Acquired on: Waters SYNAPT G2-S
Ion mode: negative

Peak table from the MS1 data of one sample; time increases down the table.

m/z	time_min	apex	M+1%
245.041	4.98	6.2e2	-
123.044	4.98	4.0e2	-
137.096	4.98	3.8e2	-
453.069	4.98	2.9e2	-
385.182	4.99	4.6e3	25
268.153	4.99	2.9e3	25
353.029	4.99	8.5e2	24
381.225	4.99	7.6e2	-
455.183	4.99	5.1e2	-
246.075	4.99	4.6e2	-
453.169	4.99	4.1e2	-
232.975	4.99	3.7e2	-
435.218	4.99	3.6e2	-
579.106	4.99	2.4e2	-
215.106	5.01	2.6e3	-
327.081	5.01	1.1e3	-
389.050	5.01	4.9e2	-
251.127	5.01	4.5e2	-
513.064	5.01	2.8e2	-
227.105	5.03	1.2e3	-
409.142	5.03	1.2e3	27
245.116	5.03	9.9e2	-
359.166	5.03	6.7e2	-
269.137	5.03	6.6e2	-
286.162	5.03	6.3e2	-
305.060	5.03	5.1e2	-
347.184	5.03	4.8e2	-
759.238	5.03	3.9e2	33
284.147	5.04	2.6e3	15
483.098	5.04	1.2e3	-
393.154	5.04	6.8e2	-
571.194	5.04	4.4e2	-
285.131	5.04	3.7e2	-
307.070	5.04	3.7e2	-
479.097	5.04	3.4e2	-
281.043	5.04	2.5e2	-
399.126	5.04	2.3e2	-
197.081	5.06	1.0e3	-
324.138	5.06	7.9e2	-
276.084	5.06	6.1e2	-
425.139	5.06	4.4e2	-
219.062	5.06	3.6e2	-
495.182	5.06	3.2e2	-
124.007	5.06	2.4e2	-
457.071	5.08	1.5e3	35
323.133	5.08	1.2e3	-
373.091	5.08	9.2e2	-
288.179	5.08	6.1e2	-
153.092	5.08	3.0e2	-
270.131	5.08	3.0e2	-
505.076	5.08	2.8e2	-
197.116	5.08	2.8e2	-
525.058	5.08	2.6e2	-
351.999	5.08	2.6e2	-
427.191	5.10	7.6e2	-
320.151	5.10	7.5e2	-
483.047	5.10	3.2e2	-
629.255	5.10	2.9e2	-
379.138	5.11	3.2e3	20
461.066	5.11	1.0e3	32
334.125	5.11	9.4e2	-
425.175	5.11	6.4e2	-
402.990	5.11	4.0e2	-
201.112	5.11	3.8e2	-
370.978	5.11	3.0e2	-
333.129	5.11	2.9e2	-
407.186	5.11	2.8e2	-
265.142	5.13	1.6e3	-
289.162	5.13	7.3e2	-
279.078	5.13	5.4e2	-
206.080	5.13	4.7e2	-
607.120	5.13	3.8e2	-
306.133	5.13	3.4e2	-
449.100	5.13	3.3e2	-
269.043	5.16	4.7e3	-
305.060	5.16	5.4e2	-
207.010	5.16	2.8e2	-
451.151	5.18	1.5e3	-
448.212	5.18	1.4e3	30
193.034	5.18	1.3e3	-
361.182	5.18	1.1e3	23
240.122	5.18	6.5e2	-
520.175	5.18	4.6e2	-
477.133	5.18	4.1e2	32
357.150	5.18	2.9e2	-
146.960	5.18	2.8e2	-
320.932	5.18	2.7e2	-
199.096	5.19	1.5e3	19
221.077	5.19	1.2e3	-
243.157	5.19	4.7e2	-
375.161	5.19	4.0e2	-
295.150	5.19	3.3e2	-
483.169	5.21	2.8e3	33
440.161	5.21	7.5e2	-
443.186	5.21	6.3e2	-
347.204	5.21	5.7e2	-
395.169	5.21	3.0e2	-
273.003	5.21	2.9e2	-
389.176	5.21	2.8e2	-
411.193	5.21	2.6e2	-
445.202	5.21	2.5e2	-
391.192	5.23	2.1e3	24
200.127	5.23	1.5e3	-
157.086	5.23	1.1e3	-
270.046	5.23	9.3e2	18
320.150	5.23	8.0e2	25
196.097	5.23	5.7e2	-
130.086	5.23	2.7e2	-
399.161	5.23	2.7e2	-
371.166	5.23	2.7e2	-
459.176	5.23	2.5e2	-
381.008	5.24	7.6e2	-
162.021	5.24	3.7e2	-
411.159	5.24	2.7e2	-
281.135	5.24	2.5e2	-
355.135	5.26	2.9e3	22
284.147	5.26	2.3e3	-
441.168	5.26	3.5e2	-
445.072	5.26	3.2e2	-
447.119	5.26	3.1e2	-
477.096	5.26	2.5e2	-
695.155	5.26	2.4e2	-
373.181	5.28	1.4e3	16
475.081	5.28	1.2e3	-
334.128	5.28	1.1e3	-
435.217	5.28	9.5e2	-
130.965	5.28	4.7e2	-
401.140	5.28	2.7e2	-
381.150	5.28	2.7e2	-
245.137	5.30	1.5e3	-
256.152	5.30	1.2e3	-
270.132	5.30	1.2e3	-
262.109	5.30	1.1e3	-
299.182	5.30	4.4e2	-
297.166	5.30	2.6e2	-
493.129	5.30	2.5e2	-
473.138	5.31	3.5e3	28
339.104	5.31	1.3e3	-
329.024	5.31	8.5e2	-
459.216	5.31	6.5e2	-
417.206	5.31	4.9e2	-
282.131	5.31	3.8e2	-
266.137	5.34	3.4e3	17
263.126	5.34	8.0e2	20
365.011	5.34	3.0e2	-
376.138	5.34	2.5e2	-
259.094	5.36	7.0e2	-
334.125	5.36	4.7e2	-
142.123	5.36	3.9e2	-
345.151	5.36	3.6e2	-
558.199	5.36	2.6e2	-
254.099	5.38	1.2e3	-
316.067	5.38	8.0e2	-
271.114	5.38	6.2e2	-
157.122	5.38	5.7e2	-
299.052	5.38	4.8e2	-
395.210	5.38	4.7e2	-
333.085	5.38	2.3e2	-
455.088	5.39	6.5e2	-
457.153	5.39	3.6e2	-
431.221	5.39	2.4e2	-
471.084	5.41	8.0e2	-
225.052	5.41	6.2e2	-
191.142	5.41	4.1e2	-
196.097	5.41	3.8e2	-
463.116	5.41	2.8e2	-
273.074	5.43	1.3e3	21
495.047	5.43	7.3e2	-
171.101	5.43	3.3e2	-
321.035	5.43	3.1e2	-
352.172	5.43	2.5e2	-
473.065	5.44	4.0e3	20
201.111	5.44	3.7e3	10
297.037	5.44	1.8e3	-
456.151	5.44	1.3e3	-
283.047	5.44	9.3e2	-
237.051	5.44	7.7e2	-
274.154	5.44	5.3e2	-
289.064	5.44	5.0e2	-
379.009	5.44	3.9e2	-
137.097	5.44	3.7e2	-
345.091	5.44	3.6e2	-
486.172	5.44	3.0e2	-
401.176	5.44	2.7e2	-
439.154	5.46	3.0e3	27
260.987	5.46	1.0e3	-
211.096	5.46	3.8e2	-
473.139	5.48	2.2e3	26
371.075	5.48	1.2e3	-
280.116	5.48	7.4e2	-
461.136	5.48	7.2e2	16
369.114	5.48	6.3e2	-
267.121	5.48	3.9e2	-
285.168	5.48	2.9e2	-
447.159	5.48	2.9e2	-
598.112	5.48	2.4e2	-
330.132	5.48	2.4e2	-
149.023	5.50	1.2e3	-
527.076	5.50	1.1e3	26
387.160	5.50	1.1e3	-
